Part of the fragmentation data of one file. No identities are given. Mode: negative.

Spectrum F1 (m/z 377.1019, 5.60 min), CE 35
#mz	Abundance [%]
303.1007	100
232.8965	85
359.1324	67
279.1252	65
350.0534	52
256.8757	46
333.8381	41
296.9501	37
254.8791	20
288.0468	18
358.1839	16
268.9530	16
304.8332	13
331.0543	12

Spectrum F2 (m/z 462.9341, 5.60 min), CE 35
#mz	Abundance [%]
216.9294	100
361.0884	9
444.1325	8
259.0490	5
343.0758	2
241.0346	2
342.9750	2
365.8277	2
362.0919	2
383.9810	1
282.0645	1

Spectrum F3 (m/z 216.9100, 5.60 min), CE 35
#mz	Abundance [%]
96.8843	100

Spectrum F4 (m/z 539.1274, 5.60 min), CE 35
#mz	Abundance [%]
195.0519	100
343.0664	67
258.0073	35
396.7870	33
407.9534	17
180.0283	14
363.9637	8
344.9435	7
344.0703	6
294.9736	6
418.9840	5
389.9427	5
196.0550	5
419.1554	5

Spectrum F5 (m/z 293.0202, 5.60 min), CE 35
#mz	Abundance [%]
96.9597	100
213.0765	5
248.9747	4
248.9927	2
124.0070	2
276.0544	2
231.9704	1
152.9171	1

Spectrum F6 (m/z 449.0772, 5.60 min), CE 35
#mz	Abundance [%]
329.1159	100
431.1312	22
358.9366	17
254.8776	14
273.0280	13
294.9991	12
349.1078	12
330.1193	11
351.0697	9
368.8263	9
360.1010	8
175.0384	5
358.8715	4
232.9926	4

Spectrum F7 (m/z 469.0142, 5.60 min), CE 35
#mz	Abundance [%]
223.0093	100
370.8258	19
224.0130	5
368.8270	3
389.8035	2
371.8265	2
422.7515	1

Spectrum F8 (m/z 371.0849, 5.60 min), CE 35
#mz	Abundance [%]
195.0520	100
230.0126	8
272.8288	8
283.9666	6
196.0560	6
281.8449	2
251.9945	2
180.0284	2
291.9874	2
290.8261	1
175.0244	1

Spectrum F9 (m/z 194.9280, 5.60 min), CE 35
#mz	Abundance [%]
96.8843	100
100.0672	2

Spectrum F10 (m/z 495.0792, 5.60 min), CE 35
#mz	Abundance [%]
319.0462	100
396.7870	100
374.8050	79
294.9734	36
476.1492	13
375.1290	9
476.7447	8
320.0494	8
434.9273	7
358.8399	6
247.8382	5
474.7476	5
326.9082	5
325.9036	5

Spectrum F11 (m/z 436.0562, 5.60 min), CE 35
#mz	Abundance [%]
418.9840	100
338.0876	56
419.9678	42
338.8335	24
418.0076	15
316.1512	14
339.0321	11
285.9310	11
392.0273	10
339.0912	9
324.0719	7
337.0136	7
301.0801	7
369.0673	6

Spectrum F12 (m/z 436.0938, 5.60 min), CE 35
#mz	Abundance [%]
419.0202	100
420.0040	40
338.8624	22
338.1167	21
316.1780	14
418.0439	12
285.9553	11
270.9136	8
417.8698	8
390.8032	7
355.7759	7
305.9251	7
392.0615	7
338.0443	7
